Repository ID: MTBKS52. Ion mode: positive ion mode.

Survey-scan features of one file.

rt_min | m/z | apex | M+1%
15.99 | 692.718 | 8.1e0 | -
16.00 | 552.554 | 4.0e1 | -
16.00 | 606.593 | 4.0e1 | -
16.00 | 286.907 | 1.7e1 | -
16.00 | 643.601 | 1.0e1 | -
16.00 | 242.891 | 4.7e0 | -
16.01 | 602.567 | 2.6e1 | -
16.01 | 588.563 | 2.1e1 | -
16.01 | 341.906 | 7.1e0 | -
16.02 | 186.984 | 3.1e1 | -
16.02 | 498.502 | 1.9e1 | -
16.02 | 114.015 | 1.4e1 | -
16.02 | 509.487 | 1.3e1 | -
16.02 | 112.091 | 1.2e1 | -
16.02 | 458.465 | 9.1e0 | -
16.02 | 142.957 | 7.5e0 | -
16.02 | 610.644 | 2.4e1 | -
16.02 | 591.571 | 1.9e1 | -
16.02 | 672.656 | 1.5e1 | -
16.02 | 597.608 | 1.4e1 | -
16.02 | 561.521 | 1.4e1 | -
16.02 | 157.085 | 1.0e1 | -
16.02 | 543.475 | 6.1e0 | -
16.03 | 634.627 | 3.0e1 | -
16.03 | 593.577 | 2.3e1 | -
16.03 | 339.343 | 1.4e1 | -
16.03 | 484.488 | 1.1e1 | -
16.03 | 355.286 | 9.1e0 | -
16.04 | 616.585 | 2.7e1 | -
16.04 | 663.485 | 1.3e1 | -
16.04 | 680.685 | 1.1e1 | -
16.04 | 124.089 | 1.0e1 | -
16.05 | 538.540 | 3.5e1 | -
16.05 | 642.588 | 1.8e1 | -
16.05 | 537.537 | 1.8e1 | -
16.05 | 600.550 | 1.7e1 | -
16.05 | 570.590 | 1.5e1 | -
16.05 | 105.955 | 1.0e1 | -
16.05 | 222.142 | 1.0e1 | -
16.05 | 158.964 | 9.1e0 | -
16.06 | 582.596 | 3.6e1 | -
16.06 | 630.598 | 2.3e1 | -
16.06 | 520.489 | 2.0e1 | -
16.06 | 674.653 | 1.6e1 | -
16.06 | 140.959 | 1.5e1 | -
16.06 | 171.150 | 1.0e1 | -
16.08 | 566.558 | 4.1e1 | -
16.08 | 660.657 | 2.1e1 | -
16.08 | 623.621 | 1.9e1 | -
16.08 | 549.512 | 1.7e1 | -
16.08 | 110.521 | 9.1e0 | -
16.08 | 618.599 | 3.5e1 | -
16.08 | 100.012 | 2.1e1 | -
16.09 | 101.013 | 1.2e1 | -
16.09 | 511.503 | 1.2e1 | -
16.09 | 715.715 | 9.1e0 | -
16.10 | 576.562 | 3.2e1 | -
16.10 | 406.341 | 2.7e1 | -
16.10 | 632.613 | 2.6e1 | -
16.10 | 577.566 | 2.0e1 | -
16.10 | 633.605 | 1.4e1 | -
16.10 | 587.531 | 1.1e1 | -
16.10 | 657.617 | 9.1e0 | -
16.11 | 568.584 | 3.0e1 | -
16.11 | 534.506 | 2.4e1 | -
16.11 | 612.551 | 1.1e1 | -
16.11 | 585.626 | 8.2e0 | -
16.12 | 540.556 | 2.9e1 | -
16.12 | 510.498 | 2.6e1 | -
16.12 | 644.625 | 2.5e1 | 57
16.12 | 339.348 | 2.4e1 | -
16.12 | 286.906 | 1.3e1 | -
16.13 | 146.983 | 4.1e1 | -
16.13 | 616.596 | 2.2e1 | -
16.13 | 509.476 | 1.7e1 | -
16.13 | 596.616 | 2.7e1 | -
16.13 | 215.130 | 1.3e1 | -
16.13 | 185.116 | 8.2e0 | -
16.13 | 129.989 | 6.1e0 | -
16.14 | 550.535 | 3.9e1 | -
16.14 | 630.610 | 3.2e1 | 44
16.14 | 593.580 | 2.2e1 | -
16.14 | 519.466 | 1.4e1 | -
16.15 | 536.515 | 3.0e1 | -
16.15 | 579.573 | 2.1e1 | -
16.15 | 624.645 | 2.1e1 | -
16.15 | 413.283 | 2.0e1 | -
16.15 | 574.564 | 1.8e1 | -
16.15 | 621.615 | 1.8e1 | -
16.15 | 498.518 | 1.7e1 | -
16.15 | 690.689 | 1.0e1 | -
16.15 | 100.958 | 7.2e0 | -
16.16 | 508.500 | 1.5e1 | -
16.16 | 555.578 | 1.3e1 | -
16.16 | 157.083 | 1.1e1 | -
16.17 | 565.552 | 2.1e1 | -
16.17 | 541.544 | 1.4e1 | -
16.17 | 514.529 | 1.3e1 | -
16.18 | 182.192 | 2.5e1 | -
16.18 | 647.618 | 1.6e1 | -
